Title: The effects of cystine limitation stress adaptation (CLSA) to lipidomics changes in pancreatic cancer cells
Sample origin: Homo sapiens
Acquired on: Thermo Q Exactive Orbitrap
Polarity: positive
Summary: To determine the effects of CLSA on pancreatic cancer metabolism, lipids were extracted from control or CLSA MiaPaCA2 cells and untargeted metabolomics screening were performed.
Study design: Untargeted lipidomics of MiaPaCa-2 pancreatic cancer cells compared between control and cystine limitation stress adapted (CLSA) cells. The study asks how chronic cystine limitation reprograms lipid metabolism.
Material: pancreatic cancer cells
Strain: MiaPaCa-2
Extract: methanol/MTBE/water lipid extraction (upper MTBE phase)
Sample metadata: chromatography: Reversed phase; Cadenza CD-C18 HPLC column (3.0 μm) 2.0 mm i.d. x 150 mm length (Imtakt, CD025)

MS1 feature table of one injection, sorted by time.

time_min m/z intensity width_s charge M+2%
10.42 193.1434 3.6e5 18 - -
10.42 183.1856 3.5e5 58 - -
10.46 411.4308 3.1e6 15 1 -
10.46 397.4151 1.8e6 15 1 -
10.46 369.3840 9.2e5 15 - -
10.46 383.3995 8.0e5 13 - -
10.51 144.1747 5.6e6 25 1 -
10.51 350.2537 2.9e6 383 1 -
10.51 182.9852 1.6e6 20 - -
10.51 488.3218 8.7e5 55 - -
10.51 490.3014 7.9e5 381 - -
10.51 434.3116 6.2e5 59 - -
10.51 306.2274 6.1e5 58 - -
10.51 478.3375 5.0e5 62 - -
10.51 180.1383 5.0e5 79 - -
10.51 424.2905 4.5e5 22 - -
10.51 486.3426 4.4e5 57 - -
10.51 502.3013 4.0e5 14 - -
10.51 234.1700 3.7e5 42 - -
10.51 199.1886 3.7e5 18 - -
10.51 288.2533 3.5e5 47 - -
10.51 465.2888 3.3e5 64 - -
10.55 336.2016 2.2e6 489 - -
10.55 478.3015 1.5e6 446 1 -
10.55 406.2433 1.3e6 180 - -
10.55 476.2859 9.6e5 393 - -
10.55 155.1543 9.3e5 128 - -
10.55 394.2437 9.2e5 44 - -
10.55 490.3379 9.2e5 372 - -
10.55 492.2804 8.6e5 52 - -
10.55 566.3534 7.4e5 31 - -
10.55 438.2698 6.4e5 34 - -
10.55 538.3588 5.9e5 28 - -
10.55 610.3797 5.5e5 31 - -
10.55 562.3585 4.9e5 104 - -
10.55 438.2333 4.2e5 42 - -
10.55 461.3303 4.1e5 23 - -
10.60 408.2227 2.0e6 103 - -
10.60 295.1152 1.1e6 15 - -
10.60 283.1152 9.7e5 18 - -
10.60 390.2122 8.8e5 59 - -
10.60 487.2151 8.2e5 15 - -
10.60 466.2649 8.0e5 26 - -
10.60 341.1569 7.7e5 18 - -
10.60 297.1309 7.0e5 15 - -
10.60 457.2044 7.0e5 9 - -
10.60 410.2386 6.5e5 26 - -
10.60 324.2016 5.8e5 39 - -
10.60 427.1942 5.7e5 15 - -
10.60 522.2912 5.6e5 18 - -
10.60 449.2488 5.4e5 12 - -
10.60 419.3158 5.0e5 77 - -
10.60 329.1570 4.6e5 23 - -
10.60 294.1547 4.5e5 17 - -
10.60 366.2122 4.1e5 30 - -
10.60 532.3115 3.7e5 41 - -
10.64 392.2280 2.2e6 477 1 -
10.64 468.4411 1.9e6 18 1 -
10.64 413.1782 1.3e6 18 - -
10.64 369.1519 1.1e6 12 - -
10.64 269.0994 1.1e6 15 - -
10.64 339.1415 1.1e6 18 - -
10.64 357.1518 9.1e5 15 - -
10.64 397.1832 8.7e5 23 - -
10.64 396.2230 8.4e5 23 - -
10.64 313.1256 8.0e5 12 - -
10.64 506.2963 7.6e5 20 - -
10.64 448.2544 7.5e5 34 - -
10.64 338.1808 7.2e5 26 - -
10.64 464.2491 6.8e5 30 - -
10.64 280.1755 6.8e5 190 - -
10.64 350.1809 6.8e5 73 - -
10.64 383.1675 6.7e5 15 - -
10.64 353.1570 6.5e5 15 - -
10.64 401.1780 6.4e5 12 - -
10.64 306.1546 6.4e5 52 - -
10.64 415.1939 6.3e5 15 - -
10.64 422.2383 6.1e5 33 - -
10.64 454.2648 5.9e5 35 - -
10.64 308.1703 5.7e5 57 - -
10.64 394.2072 5.6e5 41 - -
10.64 375.2121 5.6e5 28 - -
10.64 471.2201 5.4e5 18 - -
10.64 327.1414 5.4e5 25 - -
10.64 526.2859 5.2e5 25 - -
10.64 524.3066 5.1e5 26 - -
10.64 508.2754 5.0e5 54 - -
10.64 459.2198 4.9e5 12 - -
10.64 331.1863 4.8e5 12 - -
10.64 450.2332 4.5e5 20 - -
10.64 406.2070 4.3e5 42 - -
10.64 325.1256 4.0e5 15 - -
10.64 441.2095 3.8e5 15 - -
10.64 489.2303 3.7e5 12 - -
10.64 399.1992 3.6e5 12 - -
10.64 262.1285 3.4e5 33 - -
10.64 201.1121 3.2e5 82 - -
10.70 401.3414 2.7e6 15 1 -
10.70 508.3119 8.9e5 101 - -
10.70 385.1834 8.6e5 18 - -
